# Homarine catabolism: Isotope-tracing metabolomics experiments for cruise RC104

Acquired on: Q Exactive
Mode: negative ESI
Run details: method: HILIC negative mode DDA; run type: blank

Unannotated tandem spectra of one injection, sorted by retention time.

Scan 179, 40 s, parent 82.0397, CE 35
main peaks, 25-100%:
82.040
other peaks, 0-25%:
57.077	64.013	64.018	65.997	66.008	66.958

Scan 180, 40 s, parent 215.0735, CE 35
main peaks, 25-100%:
215.074
other peaks, 0-25%:
64.969	65.957	65.966	66.965	92.049	93.053	138.039	139.042	142.997	144.000	144.008	147.100	149.116	158.007	159.011	171.019

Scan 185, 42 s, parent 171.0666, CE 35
main peaks, 25-100%:
65.013	89.013	96.959	105.045	144.056	171.067
other peaks, 0-25%:
58.015	59.013	63.934	76.887	87.035	87.935	89.011	106.040	107.964	127.075	127.112	129.045	130.040

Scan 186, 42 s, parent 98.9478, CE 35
main peaks, 25-100%:
98.948
other peaks, 0-25%:
52.017	82.953

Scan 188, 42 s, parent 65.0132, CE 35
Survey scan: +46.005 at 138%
main peaks, 25-100%:
65.013
other peaks, 0-25%:
64.005	64.969

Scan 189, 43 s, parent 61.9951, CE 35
main peaks, 25-100%:
61.987	61.995
other peaks, 0-25%:
60.992

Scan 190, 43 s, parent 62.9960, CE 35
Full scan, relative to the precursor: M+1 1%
main peaks, 25-100%:
62.996

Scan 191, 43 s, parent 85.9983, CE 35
main peaks, 25-100%:
85.998
other peaks, 0-25%:
51.548	59.284	63.897	66.586	66.588	69.447	69.484	72.503	74.832	75.852	78.553	79.267

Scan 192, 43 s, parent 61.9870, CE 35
main peaks, 25-100%:
61.987	61.995
other peaks, 0-25%:
60.992

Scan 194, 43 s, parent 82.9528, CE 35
main peaks, 25-100%:
82.953
other peaks, 0-25%:
66.958

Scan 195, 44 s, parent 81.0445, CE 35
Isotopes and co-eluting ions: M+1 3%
main peaks, 25-100%:
81.045
other peaks, 0-25%:
64.018	65.013

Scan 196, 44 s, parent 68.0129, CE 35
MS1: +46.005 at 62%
main peaks, 25-100%:
50.002	68.013
other peaks, 0-25%:
63.083	65.997

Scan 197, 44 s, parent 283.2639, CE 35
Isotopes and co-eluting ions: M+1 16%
main peaks, 25-100%:
283.264
other peaks, 0-25%:
218.230

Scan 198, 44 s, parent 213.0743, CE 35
main peaks, 25-100%:
213.078
other peaks, 0-25%:
63.961	64.969	65.968	66.965	92.049	93.053	136.043	137.046	141.001	142.004	146.097	147.100	148.112	149.116	156.012	157.015

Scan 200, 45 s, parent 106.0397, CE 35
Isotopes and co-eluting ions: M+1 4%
main peaks, 25-100%:
106.040
other peaks, 0-25%:
59.995	64.018	65.013	79.029

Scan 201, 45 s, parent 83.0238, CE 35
main peaks, 25-100%:
66.958	83.024

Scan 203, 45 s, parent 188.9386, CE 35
main peaks, 25-100%:
56.995	188.939
other peaks, 0-25%:
59.984	82.953	147.067	162.959

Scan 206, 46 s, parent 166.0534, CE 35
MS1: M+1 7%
main peaks, 25-100%:
79.956	166.053
other peaks, 0-25%:
80.964

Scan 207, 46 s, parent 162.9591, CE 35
main peaks, 25-100%:
56.995	122.966	140.977
other peaks, 0-25%:
82.040	121.051	136.051	162.959

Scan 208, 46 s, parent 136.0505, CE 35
main peaks, 25-100%:
63.961	65.013	96.032	106.040	109.040	118.040	136.051

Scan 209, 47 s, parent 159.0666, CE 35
main peaks, 25-100%:
65.013	78.918	106.040	118.941	132.056	159.067
other peaks, 0-25%:
50.988	61.987	90.009	91.029	93.053	95.946	95.975	97.065	115.075	117.045	118.040	119.048	131.035	136.952	144.043

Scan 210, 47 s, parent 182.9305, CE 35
main peaks, 25-100%:
54.999	63.934	76.041	76.990	119.031	156.056

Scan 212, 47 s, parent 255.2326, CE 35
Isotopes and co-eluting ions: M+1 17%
main peaks, 25-100%:
255.233

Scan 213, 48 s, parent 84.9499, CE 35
main peaks, 25-100%:
84.950
other peaks, 0-25%:
68.955

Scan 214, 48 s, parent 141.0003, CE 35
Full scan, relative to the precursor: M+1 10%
main peaks, 25-100%:
63.961	74.993	141.000
other peaks, 0-25%:
127.033	134.155

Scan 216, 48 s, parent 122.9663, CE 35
main peaks, 25-100%:
56.995	81.045	82.029
other peaks, 0-25%:
58.029	59.984	60.992	64.018	82.953	93.963	95.013	95.060	103.847	107.849	108.989	111.970

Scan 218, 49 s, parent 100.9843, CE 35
main peaks, 25-100%:
56.995	58.029	60.992	84.950
other peaks, 0-25%:
70.094

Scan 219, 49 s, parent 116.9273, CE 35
main peaks, 25-100%:
116.927
other peaks, 0-25%:
73.028	90.009	99.925

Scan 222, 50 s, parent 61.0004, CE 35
main peaks, 25-100%:
60.992

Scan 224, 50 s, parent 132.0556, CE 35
main peaks, 25-100%:
67.029	91.029	105.045	132.056
other peaks, 0-25%:
50.002	65.013	77.013	81.045	85.042	93.000	114.133

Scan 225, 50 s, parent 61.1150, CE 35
main peaks, 25-100%:
60.992

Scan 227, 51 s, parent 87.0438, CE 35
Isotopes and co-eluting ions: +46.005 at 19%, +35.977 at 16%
main peaks, 25-100%:
87.044
other peaks, 0-25%:
64.076	66.902	74.947

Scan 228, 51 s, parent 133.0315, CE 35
main peaks, 25-100%:
91.029	93.000	106.040	133.031
other peaks, 0-25%:
58.076	65.013	74.990	83.102	92.024	115.021	128.044	131.061

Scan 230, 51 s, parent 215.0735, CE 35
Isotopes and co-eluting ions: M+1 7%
main peaks, 25-100%:
215.074
other peaks, 0-25%:
64.969	65.957	66.965	92.049	93.053	114.935	138.038	139.042	142.996	144.000	144.008	147.100	149.116	158.007	159.011	171.019	172.003

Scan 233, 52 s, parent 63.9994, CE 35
main peaks, 25-100%:
63.999
other peaks, 0-25%:
51.390

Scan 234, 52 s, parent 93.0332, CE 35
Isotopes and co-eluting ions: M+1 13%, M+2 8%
main peaks, 25-100%:
93.033
other peaks, 0-25%:
65.013	65.038	65.997	66.034	73.010	74.990

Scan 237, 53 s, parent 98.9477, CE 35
main peaks, 25-100%:
98.948
other peaks, 0-25%:
82.953

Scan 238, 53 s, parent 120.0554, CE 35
main peaks, 25-100%:
120.056
other peaks, 0-25%:
61.987	65.013	79.029	104.088	111.005

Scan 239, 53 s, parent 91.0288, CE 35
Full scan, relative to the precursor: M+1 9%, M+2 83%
main peaks, 25-100%:
91.029
other peaks, 0-25%:
50.002	59.966	64.018	65.013	74.990	75.961	87.011

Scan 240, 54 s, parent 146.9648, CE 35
main peaks, 25-100%:
61.987
other peaks, 0-25%:
105.045	119.024

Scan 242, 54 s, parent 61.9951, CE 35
main peaks, 25-100%:
61.987	61.995
other peaks, 0-25%:
60.992

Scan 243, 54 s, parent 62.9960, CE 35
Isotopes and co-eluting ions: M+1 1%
main peaks, 25-100%:
62.996
other peaks, 0-25%:
60.992

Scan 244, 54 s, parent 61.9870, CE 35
main peaks, 25-100%:
61.987	61.995
other peaks, 0-25%:
60.992

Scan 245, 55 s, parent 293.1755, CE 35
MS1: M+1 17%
main peaks, 25-100%:
220.146	221.154	236.105
other peaks, 0-25%:
61.987	71.013	79.956	192.115	293.178

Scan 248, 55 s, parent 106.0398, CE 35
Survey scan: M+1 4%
main peaks, 25-100%:
106.040
other peaks, 0-25%:
59.995	64.018	65.013	79.029

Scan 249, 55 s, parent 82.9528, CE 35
main peaks, 25-100%:
82.953
other peaks, 0-25%:
66.958

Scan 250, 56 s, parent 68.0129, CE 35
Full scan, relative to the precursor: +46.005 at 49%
main peaks, 25-100%:
50.002	68.013
other peaks, 0-25%:
54.599	55.161	65.997

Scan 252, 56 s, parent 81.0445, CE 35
main peaks, 25-100%:
81.045
other peaks, 0-25%:
64.018	65.013

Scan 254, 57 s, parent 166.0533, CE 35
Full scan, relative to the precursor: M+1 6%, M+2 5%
main peaks, 25-100%:
79.956	166.053
other peaks, 0-25%:
80.964

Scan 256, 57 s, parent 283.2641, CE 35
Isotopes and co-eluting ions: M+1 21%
main peaks, 25-100%:
283.264
other peaks, 0-25%:
218.237

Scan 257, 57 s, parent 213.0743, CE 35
main peaks, 25-100%:
213.078
other peaks, 0-25%:
63.961	64.969	65.968	66.965	92.049	93.053	136.043	137.046	141.001	142.004	146.096	147.100	148.112	149.116	156.012	157.015

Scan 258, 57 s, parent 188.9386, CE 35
main peaks, 25-100%:
56.995	188.939
other peaks, 0-25%:
59.984	82.953	162.959

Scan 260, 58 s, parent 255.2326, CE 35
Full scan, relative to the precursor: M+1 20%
main peaks, 25-100%:
255.233

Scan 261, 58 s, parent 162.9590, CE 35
main peaks, 25-100%:
56.995	122.966	140.977
other peaks, 0-25%:
121.051	162.959

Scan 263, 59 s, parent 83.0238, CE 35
main peaks, 25-100%:
66.958	83.024

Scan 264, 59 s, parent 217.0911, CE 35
main peaks, 25-100%:
116.933	139.900	154.145

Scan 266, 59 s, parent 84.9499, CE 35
main peaks, 25-100%:
84.950
other peaks, 0-25%:
68.955

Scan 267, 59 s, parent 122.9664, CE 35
main peaks, 25-100%:
56.995	81.045	82.029
other peaks, 0-25%:
58.029	59.984	60.992	64.018	65.013	82.953	86.936	90.044	111.955

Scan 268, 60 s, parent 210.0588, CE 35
main peaks, 25-100%:
141.001	156.012	210.059
other peaks, 0-25%:
63.961	64.969	92.049	146.097	183.067

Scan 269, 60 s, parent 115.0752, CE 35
main peaks, 25-100%:
115.075
other peaks, 0-25%:
52.920	71.013	71.049	73.040	97.930

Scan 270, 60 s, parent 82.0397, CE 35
main peaks, 25-100%:
82.040
other peaks, 0-25%:
64.018	65.997	66.008	66.017	66.958

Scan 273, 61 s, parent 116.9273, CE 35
main peaks, 25-100%:
116.927
other peaks, 0-25%:
73.028	90.008	99.925

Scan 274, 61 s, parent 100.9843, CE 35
main peaks, 25-100%:
56.995	58.029	60.992	84.950
other peaks, 0-25%:
86.996
